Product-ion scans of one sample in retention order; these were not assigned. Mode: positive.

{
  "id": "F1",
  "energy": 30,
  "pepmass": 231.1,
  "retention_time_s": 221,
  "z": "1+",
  "MZ": [62.8,62.9,65.3,65.4,73.2,84.4,88.4,94.5,98.0,109.1,113.3,218.0,225.6,225.6],
  "int": [64,93,64,61,61,99,60,66,63,71,62,65,100,92]
}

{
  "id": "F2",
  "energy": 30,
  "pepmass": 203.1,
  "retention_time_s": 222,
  "MZ": [54.0,59.1,60.5,61.4,67.1,68.1,73.4,79.6,93.2,96.8,124.9,146.0,170.7,174.6],
  "int": [81,78,82,83,81,90,89,83,76,100,84,83,79,92]
}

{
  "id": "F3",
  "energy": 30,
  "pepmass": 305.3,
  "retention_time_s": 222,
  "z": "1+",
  "MZ": [62.8,63.7,65.3,70.8,70.9,70.9,103.1,106.4,132.1,133.9,193.2,224.9,255.3,301.5],
  "int": [50,49,49,53,59,57,51,47,52,53,53,100,52,67]
}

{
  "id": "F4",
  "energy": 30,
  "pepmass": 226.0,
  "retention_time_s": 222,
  "MZ": [51.3,57.0,68.6,81.3,89.5,92.3,92.4,94.0,143.7,153.1,155.6,163.9,176.8,208.3],
  "int": [86,95,90,93,83,94,99,91,96,89,87,100,88,94]
}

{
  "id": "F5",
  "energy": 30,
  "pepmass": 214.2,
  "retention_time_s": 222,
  "MZ": [57.7,59.4,62.8,62.8,65.2,65.3,65.3,71.0,76.5,82.9,101.0,115.7,143.8,172.2],
  "int": [74,76,85,91,74,80,88,76,81,100,90,86,85,83]
}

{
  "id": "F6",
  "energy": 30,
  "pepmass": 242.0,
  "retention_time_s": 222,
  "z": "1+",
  "MZ": [58.1,61.3,65.4,70.8,74.0,82.3,84.4,89.5,122.2,178.9,181.7,216.4,222.4,222.4],
  "int": [32,32,43,37,31,34,34,32,33,33,32,37,100,46]
}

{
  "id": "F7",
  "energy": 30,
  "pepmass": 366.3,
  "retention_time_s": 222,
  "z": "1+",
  "MZ": [62.8,63.0,67.6,68.0,73.8,77.2,101.9,156.2,196.3,206.6,221.0,221.0,301.5,301.5],
  "int": [26,23,23,23,30,24,23,24,24,23,100,77,27,45]
}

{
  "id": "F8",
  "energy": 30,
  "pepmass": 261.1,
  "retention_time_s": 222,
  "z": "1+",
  "MZ": [62.9,63.1,66.1,72.2,78.0,86.6,92.4,109.7,132.8,133.4,136.3,147.9,151.5,175.7],
  "int": [84,87,100,89,84,94,93,89,82,86,88,89,87,94]
}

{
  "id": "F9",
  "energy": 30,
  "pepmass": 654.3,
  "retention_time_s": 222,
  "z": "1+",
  "MZ": [62.9,65.4,68.0,70.9,72.4,76.7,77.3,83.8,85.6,87.9,91.0,128.3,224.9,279.7],
  "int": [41,47,42,45,39,40,44,39,41,44,40,43,100,41]
}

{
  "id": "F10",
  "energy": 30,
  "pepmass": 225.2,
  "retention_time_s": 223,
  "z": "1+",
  "MZ": [62.8,65.4,71.0,76.2,84.4,84.7,88.4,97.5,134.1,175.1,183.1,205.5,221.2,221.2],
  "int": [21,23,24,20,21,20,22,20,20,20,23,20,100,53]
}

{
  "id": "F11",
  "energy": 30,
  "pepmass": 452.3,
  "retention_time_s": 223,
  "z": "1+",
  "MZ": [56.2,60.6,68.0,68.1,73.9,81.7,89.5,103.9,115.7,117.9,171.0,223.5,322.2,418.8],
  "int": [26,24,24,26,25,28,27,26,24,27,24,100,26,27]
}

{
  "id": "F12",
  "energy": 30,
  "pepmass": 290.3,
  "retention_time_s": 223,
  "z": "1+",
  "MZ": [59.0,59.9,65.3,65.4,65.4,84.4,84.5,89.2,133.5,135.6,187.3,221.9,246.9,271.7],
  "int": [23,23,25,27,26,22,22,23,28,24,27,100,27,23]
}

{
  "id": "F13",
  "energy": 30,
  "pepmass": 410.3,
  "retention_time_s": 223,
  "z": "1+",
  "MZ": [60.7,62.8,62.8,65.3,73.8,84.4,87.8,93.3,102.1,133.4,222.6,245.6,301.5,366.8],
  "int": [21,25,20,20,20,21,22,22,21,20,100,21,34,22]
}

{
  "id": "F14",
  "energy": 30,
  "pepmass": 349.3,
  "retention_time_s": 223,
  "MZ": [61.3,63.3,74.6,74.7,74.9,83.1,99.6,106.2,133.1,206.4,214.4,222.6,272.5,341.6],
  "int": [30,27,25,28,26,28,26,29,26,31,30,100,29,32]
}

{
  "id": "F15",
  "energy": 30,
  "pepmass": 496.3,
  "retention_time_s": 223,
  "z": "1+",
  "MZ": [64.2,68.1,68.1,68.1,71.0,76.1,77.3,80.9,170.8,224.2,256.5,387.5,435.3,460.5],
  "int": [30,33,39,36,32,29,35,32,28,100,38,35,30,29]
}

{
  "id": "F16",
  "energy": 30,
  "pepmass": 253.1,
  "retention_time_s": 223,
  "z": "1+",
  "MZ": [65.6,68.0,68.0,68.1,75.6,103.6,112.4,113.1,119.3,126.1,133.5,170.6,223.0,223.0],
  "int": [43,51,45,50,46,48,43,50,42,50,44,53,100,74]
}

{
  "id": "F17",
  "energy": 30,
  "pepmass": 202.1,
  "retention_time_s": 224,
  "MZ": [68.0,79.8,82.4,92.8,98.5,113.7,122.3,129.1],
  "int": [100,74,72,79,74,96,79,74]
}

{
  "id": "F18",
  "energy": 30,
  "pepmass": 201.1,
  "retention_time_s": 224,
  "MZ": [56.3,68.2,68.3,73.8,73.8,77.1,77.3,77.5,81.5,83.8,96.4,102.1,115.3,129.8],
  "int": [74,91,89,100,79,74,72,84,74,75,79,77,91,72]
}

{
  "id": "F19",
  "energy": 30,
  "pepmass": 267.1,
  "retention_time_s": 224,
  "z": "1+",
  "MZ": [54.9,58.3,62.2,68.1,68.1,71.0,77.6,113.3,120.0,159.0,170.5,172.3,197.6,221.1],
  "int": [13,12,11,14,15,12,13,14,12,15,13,15,14,100]
}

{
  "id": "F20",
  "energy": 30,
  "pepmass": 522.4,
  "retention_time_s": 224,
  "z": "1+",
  "MZ": [66.0,68.8,88.6,93.4,96.2,107.7,142.5,221.1,221.1,301.5,422.1,460.4,473.6,483.9],
  "int": [22,21,21,20,20,20,21,41,100,40,21,20,25,20]
}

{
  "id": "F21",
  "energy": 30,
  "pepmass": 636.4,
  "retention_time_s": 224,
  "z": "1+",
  "MZ": [58.3,70.8,108.5,132.6,143.5,171.0,172.0,224.8,228.3,229.8,389.0,496.3,501.8,506.1],
  "int": [57,58,55,65,55,67,53,100,57,53,58,53,53,53]
}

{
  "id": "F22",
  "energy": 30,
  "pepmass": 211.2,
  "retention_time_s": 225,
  "MZ": [52.4,66.0,68.8,72.8,76.0,91.7,104.1,105.8,111.7,119.7,122.7,168.5,186.9],
  "int": [67,100,69,78,71,78,79,77,67,82,83,88,78]
}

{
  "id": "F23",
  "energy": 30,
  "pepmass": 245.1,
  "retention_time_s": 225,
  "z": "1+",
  "MZ": [65.4,65.4,68.1,77.2,77.2,77.4,81.1,128.3,137.5,145.7,181.5,184.2,197.7,224.5],
  "int": [36,34,34,33,38,35,33,36,37,34,35,32,38,100]
}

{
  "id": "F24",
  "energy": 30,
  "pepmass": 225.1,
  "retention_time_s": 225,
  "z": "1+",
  "MZ": [62.7,65.1,65.2,73.8,73.8,91.5,119.8,127.4,148.6,148.7,158.7,178.6,202.7,225.4],
  "int": [34,37,44,34,44,38,40,41,36,43,46,40,42,100]
}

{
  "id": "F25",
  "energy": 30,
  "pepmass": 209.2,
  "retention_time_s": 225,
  "MZ": [65.8,66.4,68.6,71.5,79.1,81.2,81.5,113.8,125.9,143.8,160.0,167.8,182.0,183.4],
  "int": [97,85,93,93,97,85,88,84,94,100,89,86,97,85]
}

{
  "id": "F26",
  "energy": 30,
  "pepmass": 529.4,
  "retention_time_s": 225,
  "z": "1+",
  "MZ": [52.3,65.4,68.1,71.0,119.4,125.3,128.3,143.3,213.7,221.1,223.8,283.9,464.9],
  "int": [35,31,41,33,37,37,29,30,32,37,100,39,36]
}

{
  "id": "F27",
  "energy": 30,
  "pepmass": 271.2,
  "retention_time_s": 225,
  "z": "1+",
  "MZ": [52.7,52.7,55.7,60.5,68.1,95.5,158.5,166.1,194.9,221.4,221.4,230.7,247.1],
  "int": [24,28,24,26,32,28,25,24,23,100,39,29,26]
}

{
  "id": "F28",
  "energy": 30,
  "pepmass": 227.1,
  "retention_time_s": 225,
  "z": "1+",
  "MZ": [57.7,67.9,68.0,68.0,70.8,89.5,102.1,113.2,116.1,119.1,133.3,140.4,180.2,225.3],
  "int": [47,50,55,47,53,45,46,47,48,43,56,43,44,100]
}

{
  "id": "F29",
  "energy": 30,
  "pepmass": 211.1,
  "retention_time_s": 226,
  "MZ": [50.1,53.8,54.1,60.1,70.1,71.6,73.6,74.8,77.8,88.7,91.1,95.0,98.1,151.5],
  "int": [99,91,100,89,86,93,91,92,91,91,100,97,88,95]
}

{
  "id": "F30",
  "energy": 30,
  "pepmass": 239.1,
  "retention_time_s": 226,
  "MZ": [53.2,62.9,65.3,65.3,65.4,68.0,70.9,88.1,92.5,109.3,118.4,127.4,158.4,221.8],
  "int": [27,28,25,26,28,25,26,27,28,25,27,27,28,100]
}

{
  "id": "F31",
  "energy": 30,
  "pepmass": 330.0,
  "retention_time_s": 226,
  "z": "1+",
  "MZ": [53.1,54.5,55.4,58.2,63.3,63.4,144.9,149.2,222.8,222.8,238.5,244.0,299.5,301.5],
  "int": [46,45,48,45,50,45,50,45,100,78,45,47,49,65]
}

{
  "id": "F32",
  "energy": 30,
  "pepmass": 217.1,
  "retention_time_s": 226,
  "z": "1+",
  "MZ": [60.4,62.9,65.4,68.0,68.1,73.9,92.6,107.6,113.3,121.3,122.4,133.9,186.1,194.0],
  "int": [76,74,88,81,86,73,72,71,100,73,82,74,76,78]
}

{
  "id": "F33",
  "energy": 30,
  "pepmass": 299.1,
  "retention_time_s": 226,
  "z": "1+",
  "MZ": [58.6,63.8,64.3,68.6,70.3,150.7,164.2,223.3,254.2],
  "int": [31,34,28,30,29,27,28,100,33]
}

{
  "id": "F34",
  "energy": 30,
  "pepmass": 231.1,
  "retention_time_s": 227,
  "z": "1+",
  "MZ": [50.8,56.2,59.2,62.8,68.2,80.8,92.6,98.1,177.3,178.0,194.3,221.7,221.7,224.1],
  "int": [23,24,19,19,28,23,22,24,21,23,21,50,100,24]
}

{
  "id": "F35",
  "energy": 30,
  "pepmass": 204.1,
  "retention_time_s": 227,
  "MZ": [52.1,52.7,57.7,62.8,65.4,67.3,74.0,81.7,87.9,114.7,118.8,132.5,153.6],
  "int": [83,83,73,94,75,89,89,89,86,70,100,78,87]
}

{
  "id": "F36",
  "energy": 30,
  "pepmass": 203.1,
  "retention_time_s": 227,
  "MZ": [55.1,65.4,68.2,77.2,81.5,82.9,84.1,86.3,92.7,109.4,110.9,111.1],
  "int": [57,100,58,67,60,77,63,65,60,56,57,57]
}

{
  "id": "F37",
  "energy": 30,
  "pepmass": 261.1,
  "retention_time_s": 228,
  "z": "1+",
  "MZ": [61.2,62.8,62.8,62.9,64.3,68.1,68.1,70.9,89.3,92.4,97.3,162.2,216.7,225.2],
  "int": [41,37,39,53,38,40,42,43,45,37,37,45,36,100]
}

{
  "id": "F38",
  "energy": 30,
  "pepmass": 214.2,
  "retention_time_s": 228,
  "MZ": [55.2,56.3,65.3,65.4,65.4,74.0,77.2,77.8,80.6,98.2,120.6,133.5,168.7,172.9],
  "int": [83,84,86,93,82,97,87,93,86,86,95,89,100,85]
}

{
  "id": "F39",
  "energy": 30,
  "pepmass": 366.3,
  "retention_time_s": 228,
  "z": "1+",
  "MZ": [62.8,62.9,65.5,65.5,68.2,77.5,100.7,103.3,131.0,221.0,301.5,310.0,328.5,342.3],
  "int": [14,14,16,14,14,17,14,13,13,100,35,16,14,14]
}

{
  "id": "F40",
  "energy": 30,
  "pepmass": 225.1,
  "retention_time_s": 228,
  "MZ": [65.9,68.7,74.6,74.6,74.8,78.6,81.3,81.3,81.7,94.7,137.2,198.8,224.9,224.9],
  "int": [58,58,55,60,58,55,54,66,54,57,61,57,100,61]
}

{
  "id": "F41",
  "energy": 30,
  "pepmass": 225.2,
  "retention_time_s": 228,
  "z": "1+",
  "MZ": [50.2,57.6,58.1,60.3,64.9,65.4,68.1,74.0,108.1,111.9,112.8,174.6,181.4,222.8],
  "int": [23,25,20,20,20,24,23,22,23,20,20,23,23,100]
}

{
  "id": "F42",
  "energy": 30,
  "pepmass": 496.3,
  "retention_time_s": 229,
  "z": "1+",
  "MZ": [51.4,52.8,59.1,62.9,65.4,65.6,73.8,101.0,109.3,122.1,130.9,140.6,221.6,301.5],
  "int": [14,14,14,16,18,14,15,14,14,15,18,14,100,22]
}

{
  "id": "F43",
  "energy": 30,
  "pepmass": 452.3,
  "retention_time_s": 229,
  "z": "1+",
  "MZ": [50.5,60.2,77.3,81.3,94.3,102.1,115.3,174.6,183.9,223.5,223.5,265.6,388.5,395.0],
  "int": [28,29,28,30,28,34,41,30,35,100,48,32,29,35]
}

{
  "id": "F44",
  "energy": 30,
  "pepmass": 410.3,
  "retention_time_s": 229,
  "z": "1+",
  "MZ": [61.0,66.5,69.2,79.9,114.3,158.4,177.2,221.9,221.9,221.9,225.1,301.5,314.3,376.7],
  "int": [25,33,27,26,28,26,30,29,100,32,27,49,25,29]
}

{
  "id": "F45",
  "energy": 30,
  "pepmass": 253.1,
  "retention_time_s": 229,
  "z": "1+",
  "MZ": [52.9,59.3,62.8,62.8,62.8,62.9,68.0,77.2,90.7,115.3,123.7,144.5,148.4,223.0],
  "int": [28,26,25,30,29,26,29,27,26,29,25,26,30,100]
}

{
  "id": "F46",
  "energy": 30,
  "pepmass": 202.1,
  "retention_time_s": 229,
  "MZ": [59.4,62.8,65.4,70.8,70.9,71.3,84.4,86.9,95.0,103.6,127.2,141.4,179.8,197.9],
  "int": [97,83,82,94,87,91,83,86,75,78,100,83,91,96]
}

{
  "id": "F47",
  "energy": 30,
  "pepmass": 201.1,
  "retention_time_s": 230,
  "MZ": [52.6,53.2,65.5,68.1,70.8,71.1,97.4,97.9,101.9,105.8,123.3,151.4,163.7,189.0],
  "int": [95,93,91,91,87,100,94,90,97,87,94,90,98,88]
}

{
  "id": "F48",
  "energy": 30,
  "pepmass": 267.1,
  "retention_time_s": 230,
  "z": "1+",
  "MZ": [59.7,60.4,62.3,64.0,68.0,70.9,71.0,74.1,77.2,90.5,95.9,200.2,205.9,221.1],
  "int": [12,13,13,14,17,17,15,14,17,12,15,14,12,100]
}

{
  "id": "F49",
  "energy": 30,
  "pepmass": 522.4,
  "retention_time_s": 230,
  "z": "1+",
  "MZ": [63.4,63.4,67.8,68.6,94.3,97.5,164.2,175.5,221.1,221.1,254.9,301.5,362.0,459.7],
  "int": [23,24,25,24,22,23,24,23,100,91,23,45,25,22]
}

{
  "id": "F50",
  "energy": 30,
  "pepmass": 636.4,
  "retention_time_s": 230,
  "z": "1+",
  "MZ": [55.0,59.4,60.5,68.1,71.0,84.2,84.4,85.3,104.3,186.9,224.4,253.0,308.7,319.7],
  "int": [54,52,53,56,57,59,53,58,53,57,100,59,55,59]
}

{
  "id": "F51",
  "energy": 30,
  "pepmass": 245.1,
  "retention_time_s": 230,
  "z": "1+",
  "MZ": [50.0,50.9,60.4,62.8,80.0,80.7,84.5,89.1,92.7,102.0,122.9,133.4,146.1,224.8],
  "int": [33,31,37,34,32,33,31,31,38,41,30,31,32,100]
}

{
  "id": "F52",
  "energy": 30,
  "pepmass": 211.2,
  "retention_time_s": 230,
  "MZ": [58.6,61.2,63.3,81.4,81.7,85.2,96.9,127.1,171.0,172.2,174.6,183.8,185.7,193.5],
  "int": [86,88,88,100,96,88,78,85,87,81,94,85,90,82]
}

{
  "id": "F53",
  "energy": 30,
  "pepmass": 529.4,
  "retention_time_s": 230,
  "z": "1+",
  "MZ": [58.6,65.0,67.7,67.7,70.5,76.9,93.5,96.6,97.0,137.0,140.8,210.6,224.5,373.6],
  "int": [40,37,34,39,34,34,36,33,34,35,38,33,100,33]
}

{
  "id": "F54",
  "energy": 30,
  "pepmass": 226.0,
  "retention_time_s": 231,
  "MZ": [51.2,63.2,67.5,80.4,92.0,106.8,163.5,183.6,221.3],
  "int": [17,15,14,19,14,21,17,15,100]
}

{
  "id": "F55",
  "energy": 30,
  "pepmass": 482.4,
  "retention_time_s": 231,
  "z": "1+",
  "MZ": [60.4,61.8,63.2,67.3,68.3,68.7,145.1,155.5,200.3,221.3,221.3,239.9,301.5,452.1],
  "int": [26,30,26,26,27,29,26,31,26,100,51,29,31,27]
}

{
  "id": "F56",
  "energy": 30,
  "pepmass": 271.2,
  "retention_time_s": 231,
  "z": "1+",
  "MZ": [52.9,60.3,65.2,65.4,88.7,94.0,107.5,118.4,158.2,166.7,225.4],
  "int": [38,38,36,41,41,48,39,46,45,37,100]
}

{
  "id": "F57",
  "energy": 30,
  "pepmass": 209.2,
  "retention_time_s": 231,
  "MZ": [60.1,62.7,62.8,63.6,64.9,68.0,68.0,70.7,77.0,77.1,105.6,126.0,136.5,201.9],
  "int": [69,76,76,76,71,92,100,82,83,73,75,85,85,84]
}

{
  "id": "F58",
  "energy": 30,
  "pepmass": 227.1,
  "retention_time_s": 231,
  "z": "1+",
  "MZ": [51.3,68.6,71.7,90.7,99.3,117.3,132.7,134.7,150.5,182.9,200.7,218.3,224.9,225.1],
  "int": [61,62,64,61,63,65,65,71,68,60,63,61,100,67]
}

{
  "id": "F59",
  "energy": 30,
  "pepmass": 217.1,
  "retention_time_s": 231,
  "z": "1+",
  "MZ": [54.7,60.5,62.9,62.9,63.6,65.4,65.5,68.1,68.1,69.5,76.9,111.7,112.8,118.6],
  "int": [87,100,96,82,98,85,95,96,83,81,78,83,81,79]
}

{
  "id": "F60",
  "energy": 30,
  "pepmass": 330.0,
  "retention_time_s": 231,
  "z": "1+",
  "MZ": [50.6,60.4,63.3,65.4,78.0,79.2,140.0,144.2,149.7,181.6,207.5,250.9,251.1,265.5],
  "int": [73,85,73,75,79,74,72,87,80,100,74,84,85,85]
}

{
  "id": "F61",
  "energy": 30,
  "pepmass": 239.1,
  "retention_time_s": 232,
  "MZ": [59.1,79.0,80.7,84.4,96.8,103.5,118.0,118.9,133.3,136.3,170.0,221.8,221.8,235.0],
  "int": [23,23,31,23,24,25,29,25,26,25,24,100,53,26]
}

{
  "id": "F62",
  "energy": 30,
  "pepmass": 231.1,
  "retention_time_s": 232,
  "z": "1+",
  "MZ": [55.2,61.7,62.8,68.3,74.0,77.2,84.9,86.9,92.4,100.7,131.1,153.0,174.6,223.8],
  "int": [32,32,32,32,32,31,33,32,30,32,32,30,35,100]
}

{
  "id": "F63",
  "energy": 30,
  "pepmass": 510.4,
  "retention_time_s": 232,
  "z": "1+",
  "MZ": [61.0,68.6,85.2,111.0,120.6,221.2,221.2,240.7,301.5,312.7,344.1,377.2,384.4,443.3],
  "int": [26,27,28,27,30,75,100,29,56,27,26,28,28,28]
}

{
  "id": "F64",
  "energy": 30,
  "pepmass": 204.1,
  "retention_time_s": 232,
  "MZ": [63.5,71.0,71.0,74.1,79.6,84.6,88.3,92.6,92.9,101.9,109.2,118.2,140.9,188.3],
  "int": [78,96,90,100,89,88,76,80,90,88,97,75,80,74]
}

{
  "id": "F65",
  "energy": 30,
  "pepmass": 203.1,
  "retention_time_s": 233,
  "MZ": [60.6,65.3,65.4,68.0,70.9,71.0,72.7,77.4,80.7,89.8,143.0,164.8,170.1,173.3],
  "int": [83,86,83,77,88,80,90,100,81,74,72,73,89,89]
}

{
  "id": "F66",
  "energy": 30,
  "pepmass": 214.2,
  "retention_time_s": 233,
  "MZ": [63.6,81.7,105.6,194.2],
  "int": [100,84,96,98]
}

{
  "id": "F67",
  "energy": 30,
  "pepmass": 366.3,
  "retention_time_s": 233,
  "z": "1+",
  "MZ": [52.5,65.5,68.1,70.9,77.3,79.5,97.2,105.9,147.3,221.0,222.3,288.4,301.5,342.4],
  "int": [13,15,12,13,13,12,12,13,13,100,13,12,31,14]
}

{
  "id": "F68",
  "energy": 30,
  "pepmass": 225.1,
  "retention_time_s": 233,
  "MZ": [54.7,61.2,61.5,62.7,62.8,65.3,73.8,96.9,98.9,121.7,125.4,155.2,184.3,192.7],
  "int": [81,96,100,86,82,86,83,83,91,95,85,80,99,82]
}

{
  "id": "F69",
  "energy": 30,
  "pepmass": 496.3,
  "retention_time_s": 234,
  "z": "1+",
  "MZ": [65.3,65.4,68.2,70.9,71.0,73.8,77.2,79.2,102.1,148.1,222.8,259.8,301.5,439.8],
  "int": [23,26,28,26,25,26,25,23,28,24,100,25,27,25]
}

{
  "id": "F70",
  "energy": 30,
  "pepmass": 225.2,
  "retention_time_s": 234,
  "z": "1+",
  "MZ": [52.3,56.0,60.4,68.1,69.1,74.9,80.9,97.3,100.7,150.9,164.1,201.5,221.2,221.2],
  "int": [24,26,22,21,25,24,23,22,24,29,21,25,100,82]
}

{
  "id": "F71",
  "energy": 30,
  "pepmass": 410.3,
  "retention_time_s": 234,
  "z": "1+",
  "MZ": [56.1,65.4,67.0,77.4,102.7,113.9,167.8,199.7,221.6,221.6,232.1,301.5,346.5,393.7],
  "int": [33,40,36,34,37,38,36,35,100,84,38,51,38,34]
}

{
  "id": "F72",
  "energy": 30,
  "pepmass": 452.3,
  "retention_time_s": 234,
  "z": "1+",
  "MZ": [59.5,68.1,68.1,72.4,77.2,78.4,99.5,114.0,124.8,125.9,223.5,318.2,364.6,395.6],
  "int": [26,33,25,25,24,26,25,26,24,27,100,28,28,29]
}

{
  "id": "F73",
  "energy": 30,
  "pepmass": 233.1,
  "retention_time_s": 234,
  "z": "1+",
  "MZ": [61.0,65.9,66.4,68.6,100.0,103.7,105.4,109.5,117.0,139.1,149.0,210.4,224.7,225.1],
  "int": [58,62,49,51,52,49,53,48,50,48,51,48,100,66]
}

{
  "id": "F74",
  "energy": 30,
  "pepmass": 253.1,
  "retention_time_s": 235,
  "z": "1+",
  "MZ": [65.3,68.1,80.6,84.3,123.2,129.1,151.5,160.6,161.7,170.3,196.1,223.0,229.8,236.4],
  "int": [28,29,26,29,30,28,26,28,26,25,25,100,32,27]
}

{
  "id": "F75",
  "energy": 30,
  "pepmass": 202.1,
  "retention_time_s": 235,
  "MZ": [62.7,77.3,84.5,88.5,92.4,95.6,97.3,102.2,102.4,102.5,107.1,134.5,136.6,162.0],
  "int": [100,92,95,100,98,94,94,91,93,97,95,100,98,98]
}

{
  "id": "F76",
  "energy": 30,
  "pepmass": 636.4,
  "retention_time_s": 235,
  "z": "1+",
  "MZ": [63.0,67.9,68.2,68.3,101.5,220.7,224.3,301.5,301.5,322.9,380.7,388.8,412.0,526.7],
  "int": [12,11,12,11,11,100,13,22,21,11,12,12,11,12]
}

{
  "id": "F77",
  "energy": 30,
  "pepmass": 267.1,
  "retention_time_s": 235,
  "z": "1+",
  "MZ": [50.0,65.3,66.2,66.9,71.7,73.9,86.0,88.0,90.6,174.0,209.8,225.6,234.9,242.0],
  "int": [41,40,41,45,39,43,44,45,41,40,44,100,38,38]
}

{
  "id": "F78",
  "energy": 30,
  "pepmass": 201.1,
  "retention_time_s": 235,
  "MZ": [55.2,62.7,65.3,65.3,67.9,70.8,73.9,74.3,88.2,130.6,140.0,161.0,161.3,168.5],
  "int": [78,100,74,74,85,94,80,73,78,74,74,81,76,85]
}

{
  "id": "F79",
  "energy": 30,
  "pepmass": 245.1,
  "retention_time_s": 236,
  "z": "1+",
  "MZ": [56.7,57.1,58.5,62.7,71.6,77.7,79.1,90.2,104.1,135.3,138.6,157.4,161.9,221.1],
  "int": [15,17,18,16,15,15,17,16,16,16,15,15,16,100]
}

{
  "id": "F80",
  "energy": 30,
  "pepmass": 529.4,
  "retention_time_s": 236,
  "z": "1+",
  "MZ": [56.3,65.3,65.8,102.1,135.9,154.6,181.8,182.9,191.8,224.8,292.6,401.5,482.3,490.4],
  "int": [53,53,55,61,57,54,56,53,54,100,53,56,56,55]
}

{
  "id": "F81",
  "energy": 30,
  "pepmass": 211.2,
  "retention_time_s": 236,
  "MZ": [56.4,59.2,63.3,64.7,66.9,68.5,70.5,81.7,89.7,91.7,112.2,129.6,147.0],
  "int": [85,77,93,76,80,93,82,85,85,100,89,76,89]
}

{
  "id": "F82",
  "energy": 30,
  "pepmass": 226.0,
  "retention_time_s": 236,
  "MZ": [65.9,93.9,106.9,123.5,151.5],
  "int": [100,83,83,85,82]
}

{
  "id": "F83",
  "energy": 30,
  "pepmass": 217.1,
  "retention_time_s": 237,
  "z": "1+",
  "MZ": [50.9,62.8,68.2,70.9,70.9,84.4,88.4,95.3,97.7,102.2,119.6,127.6,142.9,217.2],
  "int": [82,92,88,92,90,88,92,82,81,82,84,82,85,100]
}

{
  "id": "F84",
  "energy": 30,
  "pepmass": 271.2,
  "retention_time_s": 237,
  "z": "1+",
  "MZ": [62.9,65.1,68.1,68.1,71.2,84.7,88.5,165.4,212.0,219.6,221.4,221.4,222.5,234.4],
  "int": [26,23,26,30,27,25,24,24,27,27,100,60,29,28]
}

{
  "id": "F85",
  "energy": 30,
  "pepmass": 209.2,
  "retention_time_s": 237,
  "MZ": [51.8,56.1,65.2,67.9,68.1,68.1,77.3,83.2,138.3,145.0,183.7],
  "int": [77,72,77,100,87,91,74,78,77,83,80]
}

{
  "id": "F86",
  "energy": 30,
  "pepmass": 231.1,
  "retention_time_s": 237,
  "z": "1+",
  "MZ": [52.1,62.9,66.2,68.0,70.8,84.5,102.1,126.5,157.1,193.1,210.7,221.8,222.6,229.2],
  "int": [23,23,21,23,21,23,21,22,22,21,27,22,100,23]
}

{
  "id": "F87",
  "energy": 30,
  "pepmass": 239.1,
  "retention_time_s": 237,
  "MZ": [57.4,62.8,65.3,66.7,68.0,72.6,83.0,131.1,135.0,136.4,180.4,202.6,208.6,222.8],
  "int": [22,25,24,22,27,22,24,23,27,22,22,24,23,100]
}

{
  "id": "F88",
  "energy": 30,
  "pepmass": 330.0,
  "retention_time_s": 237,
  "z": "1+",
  "MZ": [68.0,73.8,84.3,102.1,135.2,143.1,150.0,167.1,168.8,221.8,297.3,301.5,301.5,325.1],
  "int": [17,22,18,21,17,18,20,18,17,100,20,25,27,18]
}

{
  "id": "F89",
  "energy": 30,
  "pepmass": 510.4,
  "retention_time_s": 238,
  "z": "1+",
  "MZ": [56.6,59.2,60.4,62.7,73.7,77.4,79.1,84.4,84.5,118.5,212.3,223.8,324.9,471.9],
  "int": [26,27,29,26,28,30,26,25,28,28,27,100,33,27]
}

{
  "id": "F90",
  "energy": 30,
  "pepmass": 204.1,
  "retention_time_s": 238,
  "MZ": [57.1,63.8,65.4,74.0,74.0,78.2,80.9,83.9,116.5,125.7,164.6],
  "int": [85,83,74,100,74,90,75,78,79,81,82]
}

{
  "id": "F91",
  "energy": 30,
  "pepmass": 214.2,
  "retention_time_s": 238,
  "MZ": [50.6,51.5,54.1,65.3,68.1,77.2,94.4,97.3,103.1,107.5,114.0,153.7,164.1,187.9],
  "int": [77,81,100,95,89,89,77,82,84,92,92,89,86,84]
}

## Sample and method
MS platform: Thermo Q Exactive HF-X Orbitrap
Preparation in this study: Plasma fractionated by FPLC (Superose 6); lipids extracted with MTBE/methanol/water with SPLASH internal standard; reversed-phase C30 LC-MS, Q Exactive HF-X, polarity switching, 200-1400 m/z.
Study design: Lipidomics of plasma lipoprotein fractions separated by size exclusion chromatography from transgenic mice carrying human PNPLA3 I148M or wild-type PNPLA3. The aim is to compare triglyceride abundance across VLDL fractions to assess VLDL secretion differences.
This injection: method: reversed phase C30, polarity switching; run type: pooled QC; sec fraction: QC Pool; chromatography: Reversed phase; Thermo Accucore C30 (150 x 2.1 mm, 2.6 µm)
Study: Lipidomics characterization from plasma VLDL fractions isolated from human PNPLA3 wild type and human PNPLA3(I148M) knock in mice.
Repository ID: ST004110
